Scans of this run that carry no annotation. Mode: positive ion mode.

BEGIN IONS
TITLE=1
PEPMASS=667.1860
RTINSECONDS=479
265.109 999
229.047 499
149.030 358
207.074 323
413.134 256
207.065 239
354.190 226
398.076 176
357.267 157
229.056 149
453.124 149
247.105 146
626.129 140
552.376 135
390.830 127
609.224 121
610.305 118
421.147 116
493.107 116
524.293 116
265.078 113
472.172 105
492.055 102
564.092 99
225.121 94
369.092 91
586.349 91
622.331 91
END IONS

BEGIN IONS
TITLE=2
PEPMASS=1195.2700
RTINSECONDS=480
617.114 999
617.093 652
601.130 256
618.115 238
1029.205 138
932.619 99
207.066 85
1030.214 77
602.136 70
618.144 64
1173.194 50
874.927 49
876.247 45
601.155 44
809.999 43
717.015 42
823.167 42
824.145 42
618.082 38
1131.423 35
695.474 32
1150.596 32
856.733 27
END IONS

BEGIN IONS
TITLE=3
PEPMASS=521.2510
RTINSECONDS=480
324.698 999
512.761 850
489.232 781
492.246 563
207.072 534
386.688 514
459.307 504
323.168 484
209.076 475
377.211 475
501.261 435
494.291 427
233.119 425
512.246 425
427.139 396
233.165 386
347.188 376
413.090 376
436.210 376
503.237 376
227.104 356
190.054 336
287.211 336
394.300 326
417.072 326
378.277 316
195.107 307
411.112 307
END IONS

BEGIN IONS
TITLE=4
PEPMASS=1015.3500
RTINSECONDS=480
601.133 999
437.196 355
602.138 252
438.198 83
438.212 44
1015.357 21
END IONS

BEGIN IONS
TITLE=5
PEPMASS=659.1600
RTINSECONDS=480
511.151 999
618.102 884
511.168 883
265.121 475
453.120 434
617.118 403
278.178 393
471.167 362
453.105 321
493.170 301
207.064 295
214.068 281
492.345 270
619.113 270
374.120 255
436.121 255
618.076 254
149.030 250
229.051 245
435.097 239
601.148 230
276.184 214
333.213 209
265.098 204
266.123 204
599.279 204
559.134 199
233.182 194
END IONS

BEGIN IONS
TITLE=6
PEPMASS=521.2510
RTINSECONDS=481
307.074 999
307.054 590
486.207 432
308.127 397
182.076 391
411.275 380
274.098 351
436.206 351
463.266 348
280.144 324
460.252 315
306.114 298
265.144 286
326.150 269
196.073 257
207.060 257
337.180 257
407.169 257
376.164 245
172.125 240
396.178 240
148.000 234
493.274 234
432.300 228
481.241 228
439.070 216
464.262 216
371.090 204
END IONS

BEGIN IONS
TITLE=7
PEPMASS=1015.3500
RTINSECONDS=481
601.133 999
437.198 347
602.137 149
602.116 56
776.352 35
438.187 32
659.268 23
601.075 21
END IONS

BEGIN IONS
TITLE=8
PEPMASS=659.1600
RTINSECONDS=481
265.105 999
511.158 817
550.206 349
641.345 301
511.179 286
512.177 271
207.060 253
436.112 245
511.142 244
569.858 238
554.303 208
354.156 204
618.113 201
287.084 174
149.020 154
207.072 151
229.043 151
601.131 144
305.100 137
514.310 137
435.108 134
471.163 127
492.568 124
506.594 121
163.037 117
613.348 117
382.238 114
636.336 114
END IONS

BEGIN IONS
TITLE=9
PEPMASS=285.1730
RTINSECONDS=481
268.034 999
226.165 965
145.068 356
227.159 335
129.068 317
211.140 315
268.140 308
187.134 287
195.143 246
134.068 226
119.044 219
120.983 219
121.032 219
142.079 212
256.215 212
68.029 205
212.071 205
239.985 205
139.008 192
159.086 192
255.187 192
225.151 171
240.277 171
269.122 171
203.013 164
215.168 164
267.183 164
86.057 151
END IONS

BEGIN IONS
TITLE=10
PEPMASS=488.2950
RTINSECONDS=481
100.113 999
149.024 147
341.162 131
207.068 118
401.029 116
204.986 73
225.058 58
248.141 57
231.059 56
83.083 53
347.269 51
362.198 51
406.287 51
243.032 50
456.746 49
287.213 47
264.177 42
114.100 40
410.258 40
264.117 39
297.226 39
428.165 39
364.108 38
388.135 38
216.195 36
253.067 36
323.210 36
360.236 36
END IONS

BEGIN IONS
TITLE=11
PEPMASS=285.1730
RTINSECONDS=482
121.066 999
131.093 951
268.046 821
227.151 749
200.150 678
139.073 654
197.134 559
267.194 559
143.086 523
265.998 523
240.137 511
240.175 476
268.032 476
160.079 416
277.070 416
156.069 392
128.114 369
203.092 357
245.073 345
162.090 333
259.091 333
186.130 321
124.079 309
157.092 297
185.090 297
198.046 297
185.097 294
97.010 285
END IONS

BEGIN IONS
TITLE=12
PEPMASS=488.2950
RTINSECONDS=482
100.113 999
207.064 99
233.134 86
149.023 85
442.283 85
443.296 67
163.110 64
325.168 63
340.169 61
407.221 58
290.138 52
429.215 52
399.293 50
149.032 48
305.107 47
343.266 47
189.016 46
389.158 44
207.040 43
217.122 43
278.145 43
101.120 42
261.097 42
151.096 40
264.175 40
479.230 40
407.189 39
406.171 38
END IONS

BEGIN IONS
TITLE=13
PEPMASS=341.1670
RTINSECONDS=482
139.003 999
111.010 132
157.015 82
140.010 47
281.109 40
203.115 33
324.270 27
139.048 25
119.088 22
121.100 21
END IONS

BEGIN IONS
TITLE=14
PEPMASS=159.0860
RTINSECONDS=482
129.069 999
129.076 474
105.072 329
128.061 240
144.093 234
117.062 223
91.054 211
119.085 190
115.050 190
127.057 184
115.058 177
130.075 140
91.061 139
143.088 132
128.069 125
116.059 124
131.086 107
130.085 89
77.039 85
116.066 80
117.072 78
130.066 73
142.078 63
116.046 41
119.094 40
77.045 40
126.050 33
90.051 31
END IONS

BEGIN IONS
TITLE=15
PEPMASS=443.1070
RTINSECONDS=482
247.097 999
189.052 451
189.063 260
352.138 143
403.221 134
196.176 77
361.226 75
408.310 62
362.259 56
345.206 51
403.191 50
248.146 44
129.108 43
199.148 42
215.058 42
361.180 42
396.261 42
411.209 42
304.171 41
151.070 40
197.050 40
265.125 40
403.177 39
229.171 38
305.151 38
149.023 37
360.144 37
426.297 37
END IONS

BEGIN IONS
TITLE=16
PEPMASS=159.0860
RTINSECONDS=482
129.070 999
128.062 407
105.071 181
144.093 178
128.069 143
119.083 138
143.086 137
115.060 124
127.055 110
117.069 107
131.085 94
142.077 82
130.073 82
144.100 70
103.056 68
115.053 60
141.068 46
77.039 45
126.055 41
91.058 37
117.053 37
91.053 36
117.058 26
120.088 23
130.059 23
116.064 20
END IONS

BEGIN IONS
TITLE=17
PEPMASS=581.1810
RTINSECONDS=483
367.111 999
430.176 875
179.068 841
477.269 795
287.230 772
287.134 738
535.253 738
529.323 727
98.070 693
396.267 602
419.080 579
129.054 557
531.844 545
541.191 534
385.164 522
372.356 511
207.068 500
415.765 454
563.795 454
368.104 443
413.122 443
493.085 420
447.059 397
375.147 386
411.925 386
491.343 386
338.206 375
408.063 375
END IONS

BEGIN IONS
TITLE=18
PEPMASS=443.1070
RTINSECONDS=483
247.098 999
189.054 275
248.108 83
189.064 81
179.080 35
260.115 29
362.199 29
275.092 28
127.079 27
305.140 27
169.082 26
248.093 24
371.153 24
403.221 24
240.132 23
190.058 23
295.132 23
376.263 23
117.081 22
126.136 21
214.081 21
313.151 21
361.094 21
END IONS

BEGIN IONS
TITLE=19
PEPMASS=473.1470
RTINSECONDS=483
268.265 999
206.046 626
335.305 266
206.055 245
269.267 174
313.323 72
336.307 66
413.150 34
121.105 32
413.247 30
287.085 25
188.032 24
160.998 23
311.224 23
319.146 21
332.135 21
END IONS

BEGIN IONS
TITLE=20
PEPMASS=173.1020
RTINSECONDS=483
129.069 999
128.064 649
105.072 448
143.081 400
145.101 344
143.089 269
117.074 239
130.076 196
144.092 193
131.087 188
115.057 168
158.108 165
156.095 141
119.087 134
91.054 129
133.022 97
91.060 96
133.107 90
142.091 87
105.064 76
127.053 72
116.057 65
146.098 55
141.067 53
118.079 46
155.083 46
127.059 43
127.156 42
END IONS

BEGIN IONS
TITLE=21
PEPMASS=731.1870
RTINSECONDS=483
731.195 999
265.110 57
659.168 46
507.135 43
508.136 36
684.338 36
708.416 36
453.107 33
362.219 32
529.708 30
434.226 26
279.088 25
453.128 24
341.163 24
729.144 24
263.135 23
497.272 23
454.121 22
651.265 22
652.337 22
313.110 21
616.587 21
668.062 21
525.310 20
420.663 18
611.351 18
220.036 17
266.121 17
END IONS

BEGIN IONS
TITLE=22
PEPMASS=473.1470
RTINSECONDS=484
268.264 999
206.046 929
335.303 232
269.268 120
335.315 66
336.307 28
207.048 26
END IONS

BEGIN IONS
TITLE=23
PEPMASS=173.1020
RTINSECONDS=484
129.071 999
143.088 559
128.060 243
117.069 203
130.077 186
144.099 168
129.062 168
105.068 165
91.052 160
158.115 125
91.060 116
119.085 112
116.057 97
144.090 97
117.076 92
145.098 80
131.084 73
171.123 71
145.104 59
127.056 56
115.050 55
159.122 55
119.080 53
134.108 51
131.072 41
105.079 40
90.907 36
157.076 36
END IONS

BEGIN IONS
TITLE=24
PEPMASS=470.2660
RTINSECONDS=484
268.264 999
313.323 247
269.268 158
360.009 53
149.024 22
314.324 21
END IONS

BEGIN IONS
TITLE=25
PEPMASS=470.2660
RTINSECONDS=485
268.263 999
313.322 219
269.270 142
360.011 58
314.325 40
END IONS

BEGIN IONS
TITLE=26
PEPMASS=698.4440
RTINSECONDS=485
473.303 999
474.307 206
206.047 96
268.264 81
475.293 44
335.305 43
229.071 31
698.444 28
265.108 26
475.309 22
269.103 22
END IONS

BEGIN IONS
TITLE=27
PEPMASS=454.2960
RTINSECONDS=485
269.267 999
268.264 317
270.271 205
271.277 91
END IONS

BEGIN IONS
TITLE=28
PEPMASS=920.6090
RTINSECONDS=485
920.606 999
473.303 178
696.463 148
695.952 140
695.451 108
866.866 71
268.259 45
903.495 35
916.260 33
665.793 32
451.332 32
175.113 31
836.576 29
528.450 29
913.971 29
452.334 27
105.070 26
887.511 26
495.078 26
775.238 26
475.316 25
590.232 25
669.075 25
912.922 25
423.363 23
87.049 22
904.471 22
133.085 20
END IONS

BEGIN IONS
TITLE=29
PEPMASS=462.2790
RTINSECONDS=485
268.267 999
313.321 105
269.262 100
269.277 83
462.280 75
249.133 45
402.219 42
416.280 38
137.136 36
381.192 34
118.073 30
149.018 30
391.084 28
445.267 26
100.111 25
112.116 25
111.120 24
314.319 23
417.218 23
93.074 22
333.269 22
178.106 20
335.258 20
374.151 20
END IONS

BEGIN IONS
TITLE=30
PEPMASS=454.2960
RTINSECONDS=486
269.268 999
268.263 200
270.268 119
271.277 108
270.287 37
268.278 33
413.210 27
331.849 25
END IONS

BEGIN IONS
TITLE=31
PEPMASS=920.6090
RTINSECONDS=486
920.619 999
411.212 585
473.304 394
686.594 338
561.823 266
697.370 189
451.313 184
578.410 179
619.785 179
695.952 179
747.419 174
843.630 174
129.110 169
99.047 150
698.247 140
619.309 135
902.424 131
902.446 126
365.176 121
545.297 121
313.319 116
697.075 116
706.766 116
902.292 116
304.172 111
483.246 111
858.435 111
797.425 106
END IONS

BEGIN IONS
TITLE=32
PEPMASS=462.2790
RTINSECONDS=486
268.271 999
268.257 470
416.289 277
269.270 227
375.237 152
416.274 135
167.130 134
401.278 126
149.031 116
374.072 116
234.129 112
317.211 109
208.072 107
108.092 105
381.140 103
462.276 103
313.329 98
262.136 96
445.259 96
362.172 94
360.141 92
445.278 92
265.108 83
349.236 83
406.139 83
455.290 80
305.170 78
401.264 75
END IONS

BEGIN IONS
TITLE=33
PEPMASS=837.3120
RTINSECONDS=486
837.313 999
493.168 177
475.157 85
579.209 84
647.234 37
561.193 33
733.266 28
580.206 23
389.110 21
473.313 15
494.188 15
476.169 15
407.128 14
473.295 14
389.139 13
734.274 13
389.125 13
494.157 11
751.272 11
677.366 11
562.195 11
431.192 11
242.120 10
321.110 9
579.170 9
345.164 9
327.148 8
206.128 8
END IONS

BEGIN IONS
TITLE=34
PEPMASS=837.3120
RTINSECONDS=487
837.312 999
493.167 188
579.197 89
561.188 73
579.218 60
475.150 60
475.171 32
389.125 23
733.284 22
494.186 19
734.280 19
476.153 19
345.154 18
647.213 18
494.161 16
580.199 14
751.276 14
241.111 13
733.261 13
809.788 13
752.281 12
647.245 11
580.223 11
648.239 10
407.120 9
689.348 9
155.067 9
303.079 8
END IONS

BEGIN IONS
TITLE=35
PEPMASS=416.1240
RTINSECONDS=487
297.066 999
149.039 719
158.041 597
211.027 540
192.054 526
229.043 489
149.030 487
201.059 449
185.021 436
115.022 435
315.079 269
124.991 218
119.086 211
166.044 205
229.036 205
235.077 201
244.079 194
192.061 193
399.123 158
334.176 151
115.017 148
246.093 148
106.021 141
245.076 141
247.104 141
193.056 134
298.061 131
106.015 127
END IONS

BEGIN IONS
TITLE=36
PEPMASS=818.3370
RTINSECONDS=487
818.341 999
559.247 11
617.465 11
627.243 10
426.300 9
694.953 8
755.414 8
810.370 8
682.256 8
739.380 8
608.251 8
749.879 8
558.236 7
702.749 7
720.674 7
216.089 7
363.221 7
571.184 7
799.722 6
786.841 6
510.228 6
635.187 6
210.080 6
632.194 6
787.734 6
274.168 6
323.124 6
536.252 6
END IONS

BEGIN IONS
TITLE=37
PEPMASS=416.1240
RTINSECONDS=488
297.072 999
192.056 782
360.219 759
124.995 491
136.054 457
115.026 400
149.026 394
329.130 382
313.130 354
149.040 337
273.089 314
158.041 297
376.034 291
121.110 285
106.020 274
207.067 268
229.038 268
211.025 257
334.126 257
119.088 239
291.222 234
315.070 234
112.113 228
271.049 228
208.968 223
316.127 217
165.096 200
230.053 200
END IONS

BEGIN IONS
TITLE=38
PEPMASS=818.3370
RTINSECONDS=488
818.343 999
349.672 39
699.368 28
416.167 24
801.315 24
215.093 23
714.293 20
801.121 20
478.237 19
538.309 18
445.129 18
786.232 18
281.099 17
420.462 16
606.731 16
275.172 16
780.748 16
796.364 16
609.147 15
709.261 15
334.079 14
525.088 14
421.195 14
634.404 13
681.234 13
207.071 13
413.142 13
454.172 12
END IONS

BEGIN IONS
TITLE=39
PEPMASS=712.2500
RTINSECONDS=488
265.108 999
207.067 307
266.110 109
471.162 60
149.028 42
413.124 29
149.020 23
END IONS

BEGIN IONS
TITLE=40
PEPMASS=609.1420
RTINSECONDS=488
229.046 999
218.109 582
247.102 416
502.276 391
379.372 381
301.143 359
582.174 301
438.326 270
537.168 264
453.119 254
382.227 238
454.175 233
494.168 233
527.283 233
247.092 231
592.335 227
463.243 222
413.123 217
280.193 211
265.118 206
435.113 206
581.143 206
459.182 201
355.045 196
386.238 185
427.145 185
235.180 180
313.082 174
END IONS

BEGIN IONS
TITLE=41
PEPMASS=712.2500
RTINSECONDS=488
265.108 999
207.065 256
266.110 103
207.074 92
471.161 53
413.124 43
149.020 40
149.028 39
END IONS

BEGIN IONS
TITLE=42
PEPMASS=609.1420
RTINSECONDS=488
229.046 999
247.101 999
413.137 935
207.070 925
581.177 722
265.108 620
591.378 481
226.110 472
386.176 472
437.209 444
507.256 444
548.366 444
591.347 426
480.152 398
307.212 379
179.029 370
358.166 370
395.068 361
591.139 361
345.162 342
189.055 333
604.540 324
276.112 315
364.322 305
424.140 305
368.173 296
206.084 287
473.303 278
END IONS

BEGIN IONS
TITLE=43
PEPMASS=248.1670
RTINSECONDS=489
119.088 999
128.070 708
149.089 457
133.109 451
220.111 423
133.062 417
150.097 417
149.102 377
147.125 337
107.086 306
121.103 304
175.115 304
203.179 298
161.134 291
166.060 284
246.197 284
143.068 278
135.129 278
161.096 278
123.122 269
234.104 265
147.114 258
167.094 245
108.077 238
164.112 225
189.097 225
220.119 215
189.982 212
END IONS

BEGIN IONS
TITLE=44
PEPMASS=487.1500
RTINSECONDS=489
321.148 999
100.113 590
322.156 264
337.160 235
129.034 226
149.022 183
102.126 172
339.162 152
388.219 146
140.068 140
135.082 135
338.324 135
423.210 135
431.245 135
444.189 135
315.204 130
376.284 123
365.119 120
125.103 117
459.264 117
322.139 115
348.158 115
382.049 115
273.074 112
123.085 109
335.146 109
121.069 106
398.296 106
END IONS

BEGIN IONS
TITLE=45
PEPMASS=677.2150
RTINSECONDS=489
265.111 999
207.063 388
265.099 330
265.127 171
413.126 142
266.111 129
471.178 94
149.025 86
471.160 82
279.102 61
207.081 53
582.215 51
189.055 48
360.202 45
474.080 45
495.244 33
671.655 32
196.110 31
208.070 30
297.046 30
412.279 30
171.061 30
378.271 30
451.217 30
601.193 30
323.153 29
249.184 28
286.056 27
END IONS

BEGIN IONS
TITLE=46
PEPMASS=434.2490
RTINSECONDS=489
189.057 999
417.283 999
416.268 912
417.262 837
370.223 783
81.073 715
273.126 675
241.274 662
277.115 635
416.318 635
154.097 621
221.115 621
273.162 621
394.220 521
393.209 513
356.190 500
380.116 473
288.137 445
339.089 445
225.146 432
161.095 418
164.086 418
209.153 418
251.100 418
135.087 405
168.015 405
237.110 405
246.233 405
END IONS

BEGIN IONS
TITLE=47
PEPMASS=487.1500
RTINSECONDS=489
321.147 999
322.152 611
100.110 550
100.116 446
383.261 377
375.273 357
251.093 254
291.124 223
263.099 211
470.233 211
389.217 207
408.171 207
447.179 196
144.070 188
133.095 184
181.130 181
406.202 165
287.138 158
283.143 154
71.091 150
446.166 150
456.286 146
339.152 142
442.160 142
452.205 142
301.226 138
176.072 134
343.205 134
END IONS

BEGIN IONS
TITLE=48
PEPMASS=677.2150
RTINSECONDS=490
265.109 999
207.064 267
149.024 164
399.204 108
471.159 100
266.113 78
664.996 52
677.206 48
471.182 48
413.115 43
189.065 43
647.316 39
121.034 38
556.130 31
149.033 31
495.243 30
554.295 29
481.962 28
413.130 28
355.076 26
551.432 26
323.147 24
601.201 24
660.424 24
444.977 22
657.239 22
264.161 21
386.198 21
END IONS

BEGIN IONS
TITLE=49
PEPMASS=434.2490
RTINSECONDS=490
386.184 999
137.105 961
309.209 905
198.065 885
123.082 792
229.070 754
416.268 754
180.077 735
247.109 735
392.249 735
353.014 716
103.042 697
178.075 679
311.253 679
240.268 659
300.279 659
81.073 622
207.060 622
116.052 603
184.116 584
361.229 584
218.077 547
100.112 527
114.097 527
190.165 527
262.142 527
265.234 527
357.244 527
END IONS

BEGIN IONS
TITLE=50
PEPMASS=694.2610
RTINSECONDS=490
471.166 999
265.112 298
472.179 210
659.235 206
413.123 196
207.072 120
248.107 120
472.157 103
85.037 95
171.058 79
660.252 74
355.072 72
601.200 68
189.063 66
189.075 65
113.027 63
511.252 63
266.120 62
394.202 62
465.250 61
427.252 58
655.235 53
662.838 53
149.132 52
667.341 52
207.078 48
247.128 48
533.683 48
END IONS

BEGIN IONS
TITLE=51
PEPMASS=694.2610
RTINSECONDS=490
471.167 999
413.129 676
472.166 230
265.102 204
613.175 181
207.069 166
472.186 161
656.963 146
265.121 145
234.068 140
659.240 134
189.079 130
601.185 119
266.115 103
414.126 93
269.125 89
598.268 89
648.358 87
491.166 85
670.838 85
502.302 81
602.170 81
694.256 81
588.692 77
197.064 73
677.311 71
447.214 67
425.203 65
END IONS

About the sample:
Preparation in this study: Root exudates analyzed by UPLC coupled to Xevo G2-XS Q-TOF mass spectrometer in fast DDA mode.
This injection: run type: pooled QC
Study: CoverCrop RootExudates LCMS/MS DDA
Tags: cover crops
Accession: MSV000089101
